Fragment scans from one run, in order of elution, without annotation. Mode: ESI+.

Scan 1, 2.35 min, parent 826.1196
622.030 100
188.071 53
205.097 24
623.034 17
204.085 12
138.055 9
366.145 8
186.076 6
168.063 6
621.924 5
274.088 4
249.091 4

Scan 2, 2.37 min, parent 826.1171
622.028 100
188.070 71
205.102 19
623.030 17
186.075 10
138.056 9
274.092 9
204.088 8
189.076 8
621.949 8
366.140 8
146.054 4
624.029 4

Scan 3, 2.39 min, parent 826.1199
622.029 100
188.070 63
623.036 18
205.101 16
204.089 11
189.078 8
274.092 6
366.139 5
168.065 5
138.054 5
206.103 5
367.146 4

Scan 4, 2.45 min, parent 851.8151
274.091 100
366.139 65
292.103 48
204.085 45
168.062 20
275.096 17
205.090 15
229.152 13
197.042 13
528.197 13
256.076 11
274.057 11
367.142 11
163.061 6
121.031 6
622.049 6
641.250 6
208.057 6

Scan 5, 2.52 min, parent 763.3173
204.087 100
163.059 26
173.093 19
704.349 18
366.137 16
532.265 12
205.090 11
705.351 11
274.143 7
168.066 7
186.079 7
501.271 7
431.219 7
367.144 6
145.051 5
138.054 5
295.102 5
735.349 4

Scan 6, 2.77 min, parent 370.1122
162.055 100
134.060 15
196.056 10
136.075 9
106.068 9
144.041 9
209.092 9
128.056 8
181.090 7
84.083 6
110.069 6
192.091 6
175.120 6
116.067 6
125.072 6
132.086 6
163.056 6
174.088 6

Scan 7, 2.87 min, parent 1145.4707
497.260 100
498.265 18
233.147 16
659.311 14
1145.473 10
366.140 10
983.415 9
821.357 8
480.243 8
660.314 7
822.393 7
204.088 6
499.253 6
479.235 5
539.267 5
499.207 5
178.083 4
823.356 4

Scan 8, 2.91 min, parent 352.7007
220.119 100
136.062 91
159.113 36
146.058 25
175.121 20
158.093 19
276.164 18
259.143 15
202.107 15
221.120 14
215.140 9
197.110 9
236.174 8
251.110 8
205.143 8
132.094 7
236.137 7
264.170 7

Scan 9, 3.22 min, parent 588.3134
310.176 100
213.125 47
166.058 29
311.177 28
195.111 22
268.083 19
279.148 19
183.117 11
214.125 11
251.081 10
110.066 9
261.140 9
265.146 8
304.157 8
167.120 8
377.200 8
249.134 8
126.052 7

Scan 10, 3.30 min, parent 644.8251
214.116 100
400.185 36
529.225 33
285.158 32
232.139 31
197.091 21
430.148 19
602.325 19
316.113 18
383.154 17
512.185 17
186.124 16
628.292 15
186.088 15
215.115 13
344.142 12
511.212 12
484.204 11

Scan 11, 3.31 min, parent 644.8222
214.118 100
285.155 51
529.220 37
232.139 25
416.257 24
628.294 21
345.224 20
186.126 19
301.112 18
430.158 18
400.183 17
512.194 17
197.094 15
316.117 13
186.088 13
215.110 13
413.139 13
602.330 12

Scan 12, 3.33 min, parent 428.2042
184.074 100
104.107 16
215.138 10
125.003 10
185.077 6
179.071 4
171.108 4

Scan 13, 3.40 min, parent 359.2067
120.081 100
247.140 39
272.170 22
230.118 19
138.051 18
255.144 17
116.073 16
191.120 15
234.141 14
140.081 13
123.074 11
192.116 11
202.126 10
129.106 9
158.094 9
219.107 8
181.072 7
136.074 7

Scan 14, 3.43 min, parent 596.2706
156.076 100
110.072 69
177.053 66
421.091 15
268.087 14
409.085 14
439.105 13
136.071 13
178.060 12
116.068 12
236.101 12
367.074 12
284.128 11
385.088 11
483.307 11
145.030 11
293.151 10
427.102 10

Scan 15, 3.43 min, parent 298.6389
177.055 100
110.073 86
145.029 67
178.056 46
156.078 31
117.034 29
146.031 22
251.148 15
178.132 13
149.058 12
136.052 10
83.064 9
110.038 9
116.069 8
258.079 8
198.125 8
151.077 8
239.115 7

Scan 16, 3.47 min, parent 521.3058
185.129 100
157.134 39
177.052 39
185.092 37
197.132 30
169.131 22
473.284 19
360.203 18
213.123 14
178.059 14
187.142 14
159.076 12
158.140 12
312.191 10
195.072 10
145.051 10
215.137 9
274.096 9

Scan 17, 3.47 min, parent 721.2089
190.048 100
208.062 63
162.054 61
334.093 27
191.056 26
145.049 23
127.041 20
177.055 15
209.063 12
172.047 11
109.026 10
207.062 10
316.093 9
442.114 9
317.082 9
163.060 9
85.030 8
175.046 7

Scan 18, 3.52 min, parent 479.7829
185.165 100
213.164 34
300.149 24
147.115 19
162.058 17
116.070 16
230.136 15
246.177 15
272.168 14
447.255 14
214.164 13
217.116 13
177.055 12
229.118 11
187.070 11
430.231 11
328.182 11
186.162 10

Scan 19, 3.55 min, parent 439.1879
323.091 100
201.056 78
184.071 70
291.062 48
256.058 30
296.103 24
263.071 22
213.125 21
265.081 19
147.045 18
297.108 17
120.081 16
177.052 16
220.142 16
132.066 15
146.062 14
202.056 14
136.076 13

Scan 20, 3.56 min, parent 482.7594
187.143 100
215.139 58
425.214 19
177.056 15
175.116 8
184.070 7
156.077 7
220.096 6
308.201 6
229.155 6
426.203 6
300.122 5
112.087 5
188.143 5
142.122 5
136.077 4
185.166 4
229.123 4

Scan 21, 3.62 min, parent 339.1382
177.055 100
145.028 29
178.059 16
117.036 8
120.081 6
271.095 6
208.061 6
110.071 5
164.067 5
116.073 5
149.057 4
146.033 4
235.104 4
157.141 4

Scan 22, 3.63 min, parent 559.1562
162.055 100
190.049 26
208.061 13
163.060 9
177.055 7
146.059 4
269.150 4

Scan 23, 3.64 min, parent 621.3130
540.006 100
477.992 40
393.966 31
558.019 24
475.991 24
295.161 22
177.053 19
263.140 19
207.064 16
455.989 15
313.172 14
413.971 12
290.927 12
415.976 12
333.203 10
351.956 9
457.984 9
293.151 8

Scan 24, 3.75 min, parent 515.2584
251.119 100
446.261 38
120.083 30
279.115 25
206.102 22
252.127 16
159.092 16
447.268 15
104.053 12
177.054 11
282.144 11
428.250 9
349.208 9
239.136 9
181.100 8
132.082 7
448.267 7
162.053 7

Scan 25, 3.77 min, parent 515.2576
251.119 100
446.258 37
279.116 37
104.056 29
120.079 28
252.123 22
206.098 19
191.117 12
248.160 12
280.115 10
183.065 10
447.260 10
207.104 10
230.149 9
288.134 9
428.251 8
350.151 7
253.111 7

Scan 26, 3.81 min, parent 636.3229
263.139 100
295.164 61
331.185 50
313.175 47
293.148 45
323.159 39
236.113 37
265.154 35
341.171 28
251.137 27
116.071 25
470.226 25
279.132 24
218.102 23
297.144 20
359.178 19
120.080 18
440.216 17

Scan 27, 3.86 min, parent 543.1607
146.060 100
174.054 27
192.065 25
162.057 23
147.048 10
208.060 9
246.078 7
239.175 6
177.035 6
181.123 5
193.057 5
263.144 5
286.173 5
196.136 5
129.143 5
191.071 5
541.339 5
106.033 4

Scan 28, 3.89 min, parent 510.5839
213.121 100
136.076 33
333.131 22
175.117 19
195.088 18
177.051 18
489.288 18
201.086 18
241.132 13
227.102 12
260.117 12
301.118 12
214.135 12
364.220 11
197.131 11
288.136 10
147.045 10
465.266 10

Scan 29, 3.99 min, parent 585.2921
166.050 100
295.166 22
585.295 16
138.053 11
181.097 7
541.265 7
120.082 6
122.060 6
116.071 6
263.139 5
323.159 5
177.057 5

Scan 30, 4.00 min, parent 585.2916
166.050 100
295.163 21
138.054 15
585.288 8
120.081 8
167.052 7
122.059 7
251.139 6
126.054 5
541.263 5
116.073 4

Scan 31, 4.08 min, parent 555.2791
136.039 100
265.153 20
137.044 12
177.052 12
146.058 11
221.113 11
555.285 10
228.135 9
512.261 9
273.127 6
215.139 6
251.143 6
136.081 6
263.143 6
327.152 5
108.046 5
187.061 5
130.066 5

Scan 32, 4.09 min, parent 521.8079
271.058 100
240.133 32
177.056 18
263.136 17
215.102 15
258.144 14
187.108 13
272.065 11
187.142 11
174.053 8
229.110 8
343.099 8
241.136 8
116.071 8
381.222 7
162.054 7
261.162 7
120.079 7

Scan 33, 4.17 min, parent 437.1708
378.096 100
379.099 34
420.151 16
349.072 11
204.099 10
147.044 9
306.054 8
346.072 7
350.072 7
366.094 5
177.054 5
348.084 4
276.151 4
291.065 4

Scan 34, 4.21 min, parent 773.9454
480.277 100
481.279 25
498.288 21
462.268 20
482.277 9
516.295 9
499.288 6
463.267 5
126.021 5

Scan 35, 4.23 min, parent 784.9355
480.276 100
481.279 45
538.279 44
462.269 31
539.284 23
482.281 14
499.297 13
478.260 12
498.280 12
496.263 8
516.303 8
482.239 8
524.266 8
126.022 7
541.271 7
540.301 7
514.264 7
532.302 6

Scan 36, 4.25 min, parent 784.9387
480.277 100
538.278 70
462.273 24
481.277 23
539.289 23
498.290 19
516.301 13
499.295 10
500.292 9
478.266 9
126.020 8
482.289 8
532.286 8
478.335 8
463.278 7
125.998 7
496.275 6
273.143 6

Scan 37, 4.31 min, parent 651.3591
177.053 100
280.117 43
265.153 29
359.190 22
167.072 22
341.183 21
229.154 20
231.067 18
421.194 17
303.169 17
282.129 15
246.113 12
233.163 11
393.197 11
263.136 11
116.072 11
248.126 10
342.185 10

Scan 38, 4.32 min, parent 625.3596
622.029 100
623.033 38
540.002 15
477.991 6
455.991 5
558.023 4

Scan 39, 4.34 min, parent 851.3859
177.054 100
265.154 100
441.204 62
411.191 56
235.147 28
178.060 20
442.202 17
266.155 15
412.188 14
291.139 9
147.045 8

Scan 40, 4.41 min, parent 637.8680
227.174 100
199.180 60
326.243 51
199.142 20
228.177 16
425.311 15
171.152 11
327.246 10
312.226 9
213.159 8
136.076 8
426.316 7
362.206 7
185.163 6
263.138 6
200.179 6
397.313 5
489.308 4

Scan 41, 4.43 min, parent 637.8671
227.175 100
326.242 54
199.178 50
228.177 18
425.311 16
199.144 12
327.248 12
489.305 11
171.150 9
86.097 6
376.223 6
362.208 6
200.178 5
312.231 5
136.076 5
426.324 5
397.319 4

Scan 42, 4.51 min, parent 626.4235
623.035 100
624.035 30
541.005 23
298.208 20
626.414 16
185.123 14
216.132 14
209.078 13
227.172 11
167.071 10
86.097 8
400.268 8
217.136 8
126.027 8
188.110 8
181.053 7
313.138 7
253.195 7

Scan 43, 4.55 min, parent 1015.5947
498.287 100
516.299 92
462.266 81
480.277 79
499.291 29
463.270 25
517.299 24
481.280 22
464.274 10
337.250 8
500.288 8
518.298 7
207.064 7
538.282 7
1015.594 6
498.221 6
482.279 5

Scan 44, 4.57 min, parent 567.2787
261.122 100
259.109 24
197.108 16
310.187 8
120.079 7
163.056 7
262.131 7
190.044 7
213.159 6
162.052 5
177.127 5
229.150 5
533.194 5
147.056 4
110.072 4
208.057 4
151.081 4
159.107 4

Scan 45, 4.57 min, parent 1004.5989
489.303 100
374.244 54
490.310 30
229.152 22
375.256 18
261.157 16
462.267 11
491.310 11
480.265 7
538.286 7
498.282 7
516.305 7
148.062 6
175.056 6
208.065 6
190.049 6
463.265 6
489.253 6

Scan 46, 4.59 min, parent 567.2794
261.118 100
259.104 16
167.070 14
262.120 14
200.107 12
116.071 11
192.061 11
534.197 11
190.047 10
338.182 10
310.190 10
313.186 10
162.053 9
258.127 9
516.188 9
145.070 9
81.037 8
184.070 8

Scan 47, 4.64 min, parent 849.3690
439.188 100
177.054 89
413.275 86
585.221 39
147.041 38
615.227 35
323.090 23
414.281 22
411.197 20
282.182 18
440.187 18
849.361 17
586.227 16
308.220 16
292.125 15
587.228 15
326.231 13
607.278 12

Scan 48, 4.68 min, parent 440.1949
177.055 100
145.030 24
319.190 18
178.056 8
173.130 7
201.054 7
265.154 7
117.032 6
323.085 5
213.122 5
149.062 5
301.178 5
203.101 4

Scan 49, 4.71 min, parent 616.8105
468.251 100
450.236 37
469.254 30
275.171 28
235.104 26
614.285 19
334.174 18
470.251 16
451.250 13
438.242 13
120.083 13
204.098 12
355.118 12
147.046 11
337.119 11
207.109 10
263.137 10
136.077 10

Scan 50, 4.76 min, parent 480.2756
151.076 100
191.108 33
175.074 13
184.075 12
177.055 11
217.087 11
289.181 9
152.078 8
189.089 7
271.171 7
104.112 6
177.130 6
156.077 5
243.171 5
135.077 5
147.040 4
126.022 4
247.093 4

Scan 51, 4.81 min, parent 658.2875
151.076 100
332.189 28
191.107 27
175.076 24
192.107 22
177.053 22
126.021 19
290.169 16
247.094 13
165.086 13
205.119 12
207.170 11
184.071 11
217.086 11
177.094 10
219.169 9
357.247 9
291.087 8

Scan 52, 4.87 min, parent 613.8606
177.054 100
439.186 45
316.117 45
245.075 25
359.194 19
178.059 14
217.088 13
429.196 11
440.189 11
145.028 10
232.138 10
441.192 8
246.114 7
571.379 6
298.101 6
116.073 6
387.187 6
401.202 6

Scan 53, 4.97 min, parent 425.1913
177.053 100
147.043 43
351.090 24
145.028 16
159.118 12
422.156 9
233.146 9
352.093 8
199.148 8
135.090 8
308.066 8
409.030 8
178.059 8
188.092 7
149.058 7
186.017 7
119.049 7
350.187 7

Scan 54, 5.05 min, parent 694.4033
215.140 100
216.138 28
302.169 18
185.093 12
248.145 10
502.310 10
303.176 9
346.214 9
235.095 9
249.163 8
390.731 8
258.137 8
177.057 8
298.153 7
691.304 7
181.097 7
187.107 7
447.273 7

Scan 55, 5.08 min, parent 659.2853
177.055 100
178.055 11
291.132 11
165.086 10
117.033 10
179.106 10
187.146 9
427.367 9
265.155 9
166.095 8
263.140 7
208.065 7
409.336 7
292.142 7
481.226 7
506.326 6
211.133 6
147.039 6

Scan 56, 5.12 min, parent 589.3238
220.097 100
177.055 15
263.136 12
416.334 11
221.099 10
361.179 8
267.170 8
326.110 7
301.105 7
161.129 7
325.102 7
333.182 7
295.163 6
209.133 6
289.157 6
307.090 6
191.110 6
156.100 6

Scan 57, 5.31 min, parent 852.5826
379.296 100
361.285 47
380.298 12
362.291 8
344.254 8
229.154 6
325.111 5
246.128 4

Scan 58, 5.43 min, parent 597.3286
238.086 100
256.097 34
323.173 30
210.093 27
239.090 22
351.167 15
116.070 11
229.153 9
369.183 8
211.097 7
228.097 7
324.172 6
229.114 6
173.096 5
436.260 5
105.074 5

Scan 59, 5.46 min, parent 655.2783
655.277 100
461.258 9
165.092 7
479.277 6
480.276 6
195.953 5
501.183 5
175.135 5
518.098 5
123.118 5
482.366 4
556.239 4
362.261 4
147.045 4
557.918 4
153.166 4
622.346 4
164.157 4

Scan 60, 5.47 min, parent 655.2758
655.271 100
165.091 23
255.202 10
197.075 9
95.051 9
201.096 8
205.119 8
133.098 8
507.308 8
322.280 7
312.131 7
479.282 7
251.049 6
513.087 6
635.732 6
461.261 6
267.175 6
324.161 6

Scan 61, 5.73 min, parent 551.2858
151.075 100
175.076 33
217.084 31
191.106 29
247.093 29
205.123 16
193.159 13
152.079 12
177.089 12
291.084 11
440.260 7
255.096 7
215.073 6
216.081 6
375.253 6
176.083 6
218.091 5
183.148 5

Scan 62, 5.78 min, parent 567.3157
226.086 100
198.089 57
151.075 25
227.086 19
199.094 10
339.161 9
311.173 8
116.072 7
191.107 7
217.089 5
229.155 5
283.179 4
86.095 4

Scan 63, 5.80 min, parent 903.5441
589.300 100
590.298 51
591.318 14
590.248 10
294.183 7
211.142 6
212.112 6
337.246 5
615.358 5
366.304 5
615.231 5
557.295 5
529.234 5
372.221 5
694.389 5
509.246 4
540.266 4
181.089 4

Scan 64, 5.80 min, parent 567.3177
226.087 100
198.091 75
199.094 17
116.069 14
191.104 14
167.073 12
311.177 9
227.086 8
152.055 8
339.175 7
439.298 7
188.997 6
214.011 6
153.076 5
151.076 5
321.154 5
175.078 5
193.154 5

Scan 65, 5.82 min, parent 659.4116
659.414 100
199.026 12
337.236 9
136.076 8
657.384 7
286.159 7
219.146 6
481.328 6
203.176 6
101.071 6
483.271 6
126.100 6
202.976 6
149.060 5
157.087 5
490.078 5
201.157 5
203.143 5

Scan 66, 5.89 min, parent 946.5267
263.138 100
577.298 79
462.239 76
315.167 69
569.331 68
229.155 56
716.404 53
412.222 52
525.307 43
428.254 40
463.238 27
831.455 26
570.334 25
603.310 23
116.071 20
578.306 20
717.403 19
541.349 18

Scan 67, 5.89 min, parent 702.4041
333.180 100
334.183 24
287.174 10
446.262 7
229.151 6
474.260 5
335.182 4
402.230 4
158.116 4

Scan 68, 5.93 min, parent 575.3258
271.179 100
299.176 40
399.250 23
272.184 23
319.187 19
172.115 17
158.100 15
165.090 12
206.100 10
124.114 10
255.199 9
320.181 8
273.183 7
223.144 7
173.134 6
81.072 6
272.049 6
173.113 6

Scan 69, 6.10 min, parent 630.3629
374.222 100
227.157 64
261.140 51
402.213 38
375.234 26
120.083 16
130.062 15
262.142 13
403.227 12
158.084 10
243.146 10
116.073 9
384.223 8
109.097 8
453.338 8
149.131 8
376.227 8
462.323 8

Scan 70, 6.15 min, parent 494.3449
184.072 100
123.046 58
333.241 52
494.348 48
85.027 23
144.102 19
305.242 16
124.047 11
334.241 10
147.078 8
435.266 7
335.248 6
306.252 6
86.095 5
131.087 5
137.057 5
84.082 4
185.080 4

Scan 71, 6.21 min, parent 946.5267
263.137 100
577.303 69
462.236 66
716.399 63
569.331 61
831.469 47
412.223 39
525.302 35
315.169 33
229.155 32
428.255 30
717.402 29
541.334 29
570.335 25
603.317 24
832.465 24
578.305 23
463.240 23

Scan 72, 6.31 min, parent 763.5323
393.259 100
391.244 27
394.260 17
392.248 6

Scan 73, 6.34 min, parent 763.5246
393.261 100
394.265 25
391.243 25
392.250 11
184.073 7
395.271 7

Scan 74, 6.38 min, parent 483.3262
184.073 100
104.107 18
308.292 11
309.296 6
125.002 6
185.078 5
105.110 4

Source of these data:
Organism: Mus musculus
Acquired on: maXis
Preparation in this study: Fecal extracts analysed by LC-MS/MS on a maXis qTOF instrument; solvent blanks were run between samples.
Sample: material: feces; treatment: antibiotics (ampicillin, vancomycin, neomycin, metronidazole) and bile acid gavage; method: maXis qTOF, LC-MS/MS
Title: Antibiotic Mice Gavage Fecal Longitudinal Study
